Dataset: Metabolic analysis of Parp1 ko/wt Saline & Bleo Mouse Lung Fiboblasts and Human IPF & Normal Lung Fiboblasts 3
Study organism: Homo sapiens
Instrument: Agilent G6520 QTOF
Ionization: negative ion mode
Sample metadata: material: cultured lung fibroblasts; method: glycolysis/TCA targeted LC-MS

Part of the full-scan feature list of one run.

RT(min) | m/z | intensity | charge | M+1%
31.51 | 121.033 | 1.5e3 | - | -
31.51 | 174.990 | 1.2e3 | - | -
31.54 | 208.071 | 1.5e3 | - | -
31.59 | 263.052 | 1.7e3 | - | -
31.59 | 235.180 | 1.3e3 | - | -
31.64 | 249.035 | 5.7e3 | - | -
31.65 | 274.050 | 1.3e3 | - | -
31.67 | 253.214 | 1.1e3 | - | -
31.77 | 325.013 | 1.1e3 | - | -
31.82 | 137.891 | 1.1e3 | - | -
31.84 | 143.106 | 1.8e3 | - | -
31.84 | 235.182 | 1.3e3 | - | -
31.87 | 171.136 | 1.9e3 | - | -
31.95 | 210.930 | 1.7e3 | - | -
31.95 | 1007.999 | 1.3e3 | - | -
31.97 | 1040.037 | 5.3e4 | 1 | 26
31.97 | 261.056 | 6.4e3 | 1 | 17
31.97 | 151.053 | 2.8e3 | - | -
31.97 | 285.098 | 2.6e3 | - | -
31.97 | 935.965 | 1.4e3 | - | -
31.97 | 1046.004 | 1.1e3 | - | -
31.97 | 715.972 | 1.1e3 | - | -
31.99 | 311.168 | 1.1e3 | - | -
32.00 | 305.020 | 1.1e3 | - | -
32.10 | 171.137 | 2.2e3 | - | -
32.10 | 151.054 | 2.0e3 | - | -
32.10 | 263.053 | 1.7e3 | - | -
32.25 | 248.043 | 2.1e3 | - | -
32.25 | 232.923 | 1.1e3 | - | -
32.27 | 281.247 | 1.4e3 | - | -
32.30 | 199.170 | 1.1e3 | - | -
32.32 | 116.970 | 1.3e3 | - | -
32.35 | 210.932 | 1.5e3 | - | -
32.45 | 176.046 | 2.1e3 | - | -
32.48 | 274.051 | 1.4e3 | - | -
32.57 | 417.074 | 1.1e3 | - | -
32.68 | 345.088 | 1.1e3 | - | -
32.73 | 171.102 | 1.2e3 | - | -
32.77 | 1008.002 | 1.1e3 | - | -
33.05 | 311.165 | 1.1e3 | - | -
33.15 | 263.053 | 1.6e3 | - | -
33.16 | 177.038 | 1.2e3 | - | -
33.21 | 785.975 | 2.0e3 | - | -
33.21 | 253.214 | 1.4e3 | - | -
33.23 | 693.970 | 1.4e3 | - | -
33.23 | 305.019 | 1.2e3 | - | -
33.25 | 1007.993 | 1.2e3 | - | -
33.28 | 253.217 | 1.5e3 | - | -
33.46 | 171.101 | 1.1e3 | - | -
33.53 | 116.970 | 1.6e3 | - | -
33.58 | 171.134 | 1.4e3 | - | -
33.63 | 284.268 | 1.3e3 | - | -
33.64 | 210.931 | 1.5e3 | - | -
33.64 | 253.215 | 1.4e3 | - | -
33.66 | 253.219 | 1.3e3 | - | -
33.68 | 116.972 | 1.2e3 | - | -
33.68 | 345.088 | 1.2e3 | - | -
33.69 | 706.992 | 1.9e3 | - | -
33.69 | 116.970 | 1.5e3 | - | -
33.81 | 121.031 | 1.2e3 | - | -
33.88 | 171.137 | 2.0e3 | - | -
33.94 | 263.051 | 1.7e3 | - | -
34.04 | 116.971 | 1.1e3 | - | -
34.07 | 263.055 | 1.6e3 | - | -
34.14 | 281.248 | 1.4e3 | - | -
34.14 | 116.969 | 1.4e3 | - | -
34.16 | 1008.001 | 1.1e3 | - | -
34.31 | 116.972 | 1.6e3 | - | -
34.32 | 435.081 | 1.1e3 | - | -
34.39 | 121.033 | 1.4e3 | - | -
34.42 | 261.058 | 4.6e3 | - | -
34.42 | 151.055 | 2.5e3 | - | -
34.42 | 253.217 | 1.4e3 | - | -
34.49 | 345.085 | 1.2e3 | - | -
34.60 | 281.249 | 1.3e3 | - | -
34.60 | 305.020 | 1.1e3 | - | -
34.64 | 345.086 | 1.2e3 | - | -
34.79 | 171.137 | 1.8e3 | - | -
34.84 | 171.139 | 1.7e3 | - | -
34.87 | 171.101 | 1.3e3 | - | -
